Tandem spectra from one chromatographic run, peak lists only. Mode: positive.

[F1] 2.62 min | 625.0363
strong (>30%): 622.029
medium (5-30%): 623.032 540.006
weak (<5%): 477.990 558.017

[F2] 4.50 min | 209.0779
strong (>30%): 151.032 163.032 150.025 179.063 207.095 166.986
medium (5-30%): 136.021 165.978 139.006 180.064 149.059 84.958 95.083 152.033 148.021 168.982 124.021 107.088 152.065 205.076

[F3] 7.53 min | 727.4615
strong (>30%): 727.461
weak (<5%): 184.072 197.077 209.079 195.099 253.105 181.083 137.059 339.296 295.153 237.112 179.070 271.113 427.193 395.165 425.214 255.125 725.350 281.140 223.095 279.119 123.043 193.086 251.085 385.182 155.106 341.157 191.107

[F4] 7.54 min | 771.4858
strong (>30%): 771.487
medium (5-30%): 184.072 209.076 181.083 629.552 397.184 123.040
weak (<5%): 385.183 211.096 381.155 197.080 423.201 357.139 325.160 267.117 427.184 353.188 337.275 137.058 441.207 223.091 255.120 309.128 237.111 121.061 241.102 369.193 372.170

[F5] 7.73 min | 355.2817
strong (>30%): 355.282
medium (5-30%): 209.077 123.079 223.095 123.041
weak (<5%): 135.116 112.081 109.102 97.102 145.050 192.079 179.104 189.048 95.084 183.052 159.120

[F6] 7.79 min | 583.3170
strong (>30%): 173.074
medium (5-30%): 558.014 174.076 123.041 209.077
weak (<5%): 327.135 181.083 279.122 197.080 295.117 237.112 123.078 295.153 323.146 163.074 337.159 325.162 137.057 195.097 311.144 265.138 307.156 121.063 277.144

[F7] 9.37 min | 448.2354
strong (>30%): 167.994
medium (5-30%): 169.989 445.367 168.995
weak (<5%): 446.373

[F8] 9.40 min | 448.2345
strong (>30%): 167.993
medium (5-30%): 445.363 169.990 168.995 446.369
weak (<5%): 123.041 223.094 123.082 193.083

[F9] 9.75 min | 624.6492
strong (>30%): 622.030
medium (5-30%): 623.033 540.008
weak (<5%): 477.991 312.327 558.018

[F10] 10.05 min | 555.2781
strong (>30%): 123.041 181.083 193.082 209.079 237.110 137.057
medium (5-30%): 311.147 253.104 295.151 307.150 179.070 239.088 223.092 309.170 553.302 197.076 309.130 179.103 195.100 251.125 235.131 251.090 295.117 323.144 123.078 123.118 279.118 313.164

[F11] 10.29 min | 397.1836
strong (>30%): 394.347 395.350
medium (5-30%): 134.096 209.077
weak (<5%): 123.081 123.041 135.100 193.084 323.262 237.109

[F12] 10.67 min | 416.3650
strong (>30%): 151.075
medium (5-30%): 416.363 191.106 150.068 152.080 177.091 123.080
weak (<5%): 164.082 135.080 122.072

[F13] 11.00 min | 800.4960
strong (>30%): 167.993
medium (5-30%): 782.487 800.493 783.490 337.274 168.999 169.988
weak (<5%): 784.492 279.231 353.268 193.087 335.257 237.109

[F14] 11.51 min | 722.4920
strong (>30%): 551.329 495.267 607.392 663.454 608.395 552.333 496.270
medium (5-30%): 664.458 439.204 685.437 609.398 553.336 665.460 497.272
weak (<5%): 440.207 686.440

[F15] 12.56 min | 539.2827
strong (>30%): 282.280 123.041 209.079 251.127 295.150 181.083 237.108 235.132
medium (5-30%): 295.113 267.121 223.095 293.137 537.254 193.082 283.281 137.058 177.089 539.279 279.122 221.114 195.098 197.078 311.145 253.104 179.066 277.105 309.165 255.120

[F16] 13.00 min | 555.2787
strong (>30%): 123.041 237.108 181.083 295.154 137.056 195.098 311.146 209.078 197.080 251.126 309.166 553.282 179.066 223.092
medium (5-30%): 253.104 177.089 295.114 283.118 307.149 323.150 217.104 253.140 267.120 555.272 279.120 255.119 277.143 329.156

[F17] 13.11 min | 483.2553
strong (>30%): 123.042 209.079 481.267 295.151 179.067 181.083 237.109 251.125 137.057 195.099 265.103 197.079
medium (5-30%): 165.052 223.093 339.286 193.085 483.249 221.114 351.178 253.106 163.073 235.127 293.136 309.170 255.121 267.118 277.143 123.081

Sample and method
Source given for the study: food metagenome
Mass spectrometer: maXis
Preparation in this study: Ethanol extraction; C18 reversed-phase UHPLC; Bruker maXis Impact QTOF, positive polarity, LC-MS and LC-MS/MS.
Sample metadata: extract: ethanol; setting: Amazon food; method: C18 RP-UHPLC, maXis Impact, positive mode; material: food; food: Rice
Study: UrbanizationGradient Foods
Tags: food, amazon
